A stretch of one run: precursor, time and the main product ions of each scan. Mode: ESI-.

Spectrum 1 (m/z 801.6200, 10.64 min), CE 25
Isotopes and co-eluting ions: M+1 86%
78.958	4
168.043	21
267.234	22
268.237	11
281.250	19
282.254	8
309.283	3
741.593	100

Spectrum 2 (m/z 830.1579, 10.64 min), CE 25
281.250	100
506.326	4
770.574	25

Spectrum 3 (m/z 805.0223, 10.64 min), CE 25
253.218	5
255.234	36
256.237	4
281.250	100
282.253	13
480.311	4
744.558	25
745.561	12

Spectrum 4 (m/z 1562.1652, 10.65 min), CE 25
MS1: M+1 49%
255.233	6
267.235	12
281.250	100
282.254	10
283.265	15
715.568	5
716.566	21
770.574	30
775.555	31
776.556	26

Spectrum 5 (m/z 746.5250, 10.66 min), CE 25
168.043	4
253.218	6
254.222	6
255.234	36
256.237	36
257.240	13
281.250	86
282.253	100
283.256	45
327.234	4

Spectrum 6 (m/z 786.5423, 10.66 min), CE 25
253.219	11
279.234	49
281.251	15
283.242	40
301.900	17
327.234	100
458.303	12
476.317	24
726.549	17
786.548	25

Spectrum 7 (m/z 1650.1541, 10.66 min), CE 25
281.250	92
283.265	51
301.906	59
309.046	34
487.571	35
864.581	37
889.593	100
890.588	89
982.880	34
1477.151	34

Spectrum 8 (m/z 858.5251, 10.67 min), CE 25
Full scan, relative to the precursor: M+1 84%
110.953	5
140.011	9
283.270	61
327.235	100
399.189	6
480.313	9
690.379	6
790.541	54

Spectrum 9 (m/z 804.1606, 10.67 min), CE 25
253.218	6
255.234	40
281.250	100
480.311	6
744.558	44

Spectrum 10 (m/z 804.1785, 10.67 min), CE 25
253.218	6
255.234	38
281.250	100
480.312	5
744.558	40

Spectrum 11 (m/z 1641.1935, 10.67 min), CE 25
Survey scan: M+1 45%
281.250	100
282.254	19
283.265	35
301.902	25
303.234	48
304.238	13
770.575	20
771.577	26
794.572	29
795.583	26

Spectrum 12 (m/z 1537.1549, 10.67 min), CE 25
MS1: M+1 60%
255.234	32
281.250	100
282.255	35
283.265	31
301.879	21
716.567	30
744.559	38
745.555	30
776.558	20
777.541	23

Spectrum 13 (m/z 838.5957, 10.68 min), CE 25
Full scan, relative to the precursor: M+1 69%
255.234	62
281.251	5
283.267	6
301.219	4
303.235	4
305.250	47
329.250	12
331.266	100
464.318	7
778.585	70

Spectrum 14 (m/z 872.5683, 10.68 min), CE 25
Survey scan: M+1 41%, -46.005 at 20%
87.008	3
112.985	100
213.752	5
281.250	4
348.798	3
497.134	3

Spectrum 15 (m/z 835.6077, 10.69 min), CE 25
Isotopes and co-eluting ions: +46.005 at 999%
281.249	45
282.254	100
283.257	98
284.261	49
285.259	22
300.370	16
364.749	16
455.010	18
775.588	53
820.737	15

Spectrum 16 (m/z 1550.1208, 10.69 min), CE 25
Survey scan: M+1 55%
78.958	10
152.996	8
281.250	8
283.237	16
283.270	71
327.234	100
419.257	10
480.311	18
789.550	8
790.545	78

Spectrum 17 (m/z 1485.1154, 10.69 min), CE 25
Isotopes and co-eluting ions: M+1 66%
253.219	17
255.236	6
279.234	100
280.239	31
301.900	15
675.752	6
698.517	24
699.517	26
699.646	6
724.527	10

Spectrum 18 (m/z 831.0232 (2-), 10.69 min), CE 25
281.250	100
282.253	10
506.328	5
770.574	42
771.579	16

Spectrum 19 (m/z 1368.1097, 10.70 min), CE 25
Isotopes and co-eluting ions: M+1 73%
281.250	100
424.350	3
770.575	61
770.720	5
1185.451	4

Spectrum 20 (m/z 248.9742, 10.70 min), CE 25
248.974	100

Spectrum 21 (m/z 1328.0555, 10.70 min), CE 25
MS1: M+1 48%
80.000	13
113.013	13
216.162	22
283.266	60
327.234	100
388.951	17
790.544	58

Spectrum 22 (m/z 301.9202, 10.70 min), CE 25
148.355	87
177.927	100
214.539	87
217.883	95
217.942	88
221.457	82

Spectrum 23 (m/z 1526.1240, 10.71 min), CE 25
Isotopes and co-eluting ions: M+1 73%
255.234	30
277.219	28
281.251	14
283.266	11
305.250	100
740.526	42
766.545	13
972.694	8
1161.410	8
1184.125	8

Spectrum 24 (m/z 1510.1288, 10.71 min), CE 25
234.983	7
279.234	100
281.251	13
301.217	12
301.965	8
303.233	14
360.000	8
515.866	8
724.533	48
831.496	8

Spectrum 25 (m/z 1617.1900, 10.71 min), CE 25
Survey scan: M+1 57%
281.250	100
282.253	25
506.326	4
770.574	37
771.578	37

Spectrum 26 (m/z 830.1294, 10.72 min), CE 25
281.250	100
506.327	5
770.574	27

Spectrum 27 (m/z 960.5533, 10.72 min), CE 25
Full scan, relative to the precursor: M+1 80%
100.956	4
118.966	8
146.961	33
174.956	100
254.269	5
277.191	4
291.008	4
301.972	4
414.383	5

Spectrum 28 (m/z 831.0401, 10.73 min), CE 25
281.250	100
282.253	21
307.265	3
506.329	3
770.575	13
771.577	13

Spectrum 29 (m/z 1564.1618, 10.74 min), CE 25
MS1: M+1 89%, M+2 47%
253.218	10
255.234	34
281.250	100
282.253	10
283.265	6
480.311	5
718.557	6
744.559	65
745.557	5
771.583	5

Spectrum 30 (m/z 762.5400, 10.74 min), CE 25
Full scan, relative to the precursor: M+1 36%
241.218	3
253.218	14
255.234	11
285.260	7
327.233	4
329.250	100
432.288	4
450.302	15
702.546	11
762.546	24

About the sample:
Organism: Homo sapiens
Mass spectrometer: ABI Sciex 6600 TripleTOF
Run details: strain: PLC/PRF/5 (PLC) hepatocellular carcinoma cell line; genotype: wild type; material: Cultured cells; chromatography: HILIC; ACQUITY UPLC BEH Amide (100 x 2.1mm,1.7um)
Dataset: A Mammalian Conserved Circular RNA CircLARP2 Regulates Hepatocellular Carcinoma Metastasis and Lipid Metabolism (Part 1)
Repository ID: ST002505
